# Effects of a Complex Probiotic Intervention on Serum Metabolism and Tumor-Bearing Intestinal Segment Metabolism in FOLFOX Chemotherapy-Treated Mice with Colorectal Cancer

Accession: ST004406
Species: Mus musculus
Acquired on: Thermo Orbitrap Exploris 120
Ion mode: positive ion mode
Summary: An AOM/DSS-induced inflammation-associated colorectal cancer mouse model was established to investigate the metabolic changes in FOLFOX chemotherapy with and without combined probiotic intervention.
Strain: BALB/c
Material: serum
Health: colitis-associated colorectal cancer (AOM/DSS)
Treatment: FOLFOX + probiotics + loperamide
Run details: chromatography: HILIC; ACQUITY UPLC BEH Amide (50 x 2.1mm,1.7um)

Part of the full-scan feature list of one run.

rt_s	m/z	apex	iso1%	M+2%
268	405.162	6.9e4	-	-
269	156.070	1.6e5	-	-
269	295.150	1.4e5	-	-
270	291.130	1.5e5	-	-
271	110.071	1.9e6	-	-
271	178.059	1.5e5	19	-
271	187.144	1.1e5	-	-
271	142.086	7.3e4	-	-
272	233.150	1.6e6	-	-
272	790.882	1.9e5	88	-
272	740.358	1.4e5	74	-
274	820.869	1.8e6	82	-
274	770.345	6.1e5	73	-
274	831.860	2.9e5	91	-
274	219.134	1.5e5	-	-
274	861.385	1.3e5	90	-
274	781.336	9.4e4	96	-
274	842.849	6.8e4	-	-
274	839.847	6.8e4	90	-
275	1093.418	1.8e5	-	-
275	375.099	1.3e5	-	-
275	359.125	1.9e5	-	-
275	415.135	8.7e4	-	-
275	402.098	6.8e4	-	-
276	898.920	7.4e5	91	-
276	205.118	2.8e5	-	-
276	848.395	2.5e5	88	-
276	606.943	2.0e5	89	-
276	599.615	1.5e5	97	-
276	318.203	8.8e4	-	-
276	430.162	8.3e4	-	-
276	241.118	8.2e4	-	-
276	386.124	8.0e4	-	-
276	910.411	6.8e4	-	-
277	281.049	1.9e5	-	-
277	142.027	1.2e5	-	-
277	200.023	7.0e4	-	-
278	304.162	1.1e6	11	-
278	262.051	6.6e5	5	-
278	293.171	5.8e5	16	-
278	982.739	3.3e5	73	-
278	206.055	1.9e5	-	-
278	982.488	1.8e5	189	-
278	977.244	1.5e5	-	-
278	977.494	1.3e5	-	-
278	1092.292	1.1e5	-	-
278	1095.791	9.4e4	-	-
278	675.008	8.6e4	81	-
278	290.171	8.3e4	-	-
278	266.173	8.3e4	-	-
278	1093.915	7.4e4	-	-
279	275.160	2.6e5	-	-
279	1093.791	1.4e5	-	-
279	247.165	1.3e5	-	-
279	124.087	1.1e5	-	-
279	217.155	3.7e5	11	-
279	1092.545	2.1e5	-	-
279	1093.666	1.1e5	48	74
279	239.001	9.0e4	-	-
279	1095.416	8.0e4	108	-
280	307.150	2.0e5	-	-
280	1092.040	9.2e4	-	-
280	1095.541	8.6e4	81	-
280	1090.291	7.8e4	-	-
280	1095.164	7.8e4	107	-
281	221.150	7.8e5	9	-
281	276.156	6.3e5	11	-
281	370.074	9.8e4	-	-
281	262.140	8.7e4	-	-
281	241.031	7.9e4	-	-
282	110.071	2.0e6	6	-
282	289.140	4.5e5	17	-
282	156.066	1.1e5	-	-
282	1092.166	8.9e4	-	-
282	345.078	7.6e4	-	-
282	427.095	2.8e5	17	-
282	1093.542	1.5e5	35	-
282	399.145	1.2e5	-	-
282	1090.417	1.0e5	-	-
283	204.147	1.3e5	-	-
283	272.124	7.9e4	-	-
283	1096.164	7.5e4	-	-
283	228.109	7.1e4	-	-
284	170.093	2.2e6	8	-
284	110.071	2.2e6	6	-
284	375.224	7.5e5	-	-
284	157.074	3.2e5	-	-
284	642.326	1.1e5	95	-
285	613.159	2.2e5	27	-
285	318.130	1.2e5	-	-
285	484.277	2.3e5	-	-
286	242.642	1.5e6	24	-
287	156.084	2.4e5	-	-
287	106.086	1.5e5	-	-
287	175.144	8.2e4	-	-
287	82.053	7.1e4	-	-
288	205.155	6.9e5	10	-
288	70.065	4.9e5	-	-
288	95.060	1.2e5	-	-
288	238.155	8.6e4	-	-
289	115.087	1.5e6	5	-
289	218.150	2.1e5	-	-
289	189.135	1.8e6	8	-
289	279.686	2.8e5	38	-
289	152.071	1.5e5	-	-
290	70.065	5.9e5	-	-
290	175.107	2.7e5	-	-
291	188.139	2.6e5	-	-
291	1090.543	1.6e5	-	-
291	301.152	1.4e5	-	-
291	973.487	8.6e4	-	-
291	874.738	7.0e4	-	-
292	130.098	3.8e5	-	-
292	1090.919	2.0e5	-	-
292	127.098	1.2e5	-	-
292	216.134	8.5e4	-	-
292	874.837	7.7e4	-	-
293	971.375	1.1e5	109	-
293	876.638	8.3e4	-	-
293	973.709	8.2e4	-	-
293	1038.772	8.2e4	-	-
293	969.706	7.0e4	-	-
293	219.083	6.7e4	-	-
294	191.139	1.8e6	9	-
294	240.111	3.8e5	-	-
294	876.241	1.7e5	-	-
294	876.441	1.4e5	-	-
294	272.018	1.3e5	-	-
294	197.101	1.2e5	-	-
294	1091.165	1.1e5	-	-
294	253.096	1.1e5	-	-
294	1038.648	8.8e4	-	-
294	158.092	4.3e5	9	-
294	1093.045	3.5e5	-	-
294	174.124	2.4e5	-	-
294	297.145	2.1e5	-	-
294	1093.294	2.1e5	-	-
294	521.021	2.1e5	61	-
294	521.272	2.0e5	32	-
294	291.155	2.0e5	-	-
294	157.108	1.9e5	-	-
294	1090.668	1.7e5	-	-
294	876.540	1.2e5	-	-
294	1090.290	1.1e5	177	-
294	1039.024	9.3e4	-	-
294	973.819	7.7e4	-	-
294	876.837	7.5e4	-	-
294	1187.166	6.7e4	-	-
295	319.161	6.3e5	14	-
295	260.197	2.2e5	-	-
295	260.172	1.6e5	-	-
295	971.486	1.5e5	-	-
295	876.140	1.3e5	-	-
295	874.438	1.3e5	-	-
295	331.148	9.9e4	-	-
295	1091.418	7.9e4	-	-
296	176.116	9.2e5	-	-
296	1092.671	2.7e5	-	-
296	1092.421	1.6e5	-	-
296	874.638	1.2e5	-	-
296	874.337	1.1e5	-	-
297	1092.796	2.8e5	-	-
297	191.077	1.4e5	-	-
297	876.738	7.4e4	-	-
297	973.598	7.2e4	-	-
297	974.039	7.0e4	-	-
297	130.086	2.4e6	6	-
297	175.109	4.7e5	9	-
297	1092.921	4.0e5	-	-
297	971.597	1.6e5	-	-
297	175.181	9.5e4	-	-
297	252.135	8.1e4	-	-
297	973.377	7.3e4	-	-
297	175.092	6.9e4	-	-
297	1095.291	6.8e4	107	-
297	175.097	6.7e4	-	-
298	84.081	6.8e5	7	-
298	129.102	2.4e5	-	-
298	144.102	1.4e5	-	-
298	1091.044	1.3e5	-	-
298	1094.039	7.5e4	-	-
298	969.595	6.7e4	-	-
299	175.103	1.1e5	-	-
299	973.929	8.7e4	-	-
300	876.341	1.5e5	-	-
300	169.094	1.3e5	-	-
300	1038.898	9.4e4	-	-
300	175.177	7.5e4	-	-
300	1093.169	2.3e5	-	-
300	179.129	7.6e4	-	-
300	391.961	7.3e4	-	-
300	148.111	7.3e4	-	-
301	357.250	6.1e5	19	-
301	208.156	1.9e5	-	-
301	876.041	1.2e5	-	-
301	971.819	1.2e5	-	-
301	971.930	8.5e4	-	-
302	161.129	2.4e6	8	-
302	874.238	8.0e4	-	-
302	972.040	7.0e4	-	-
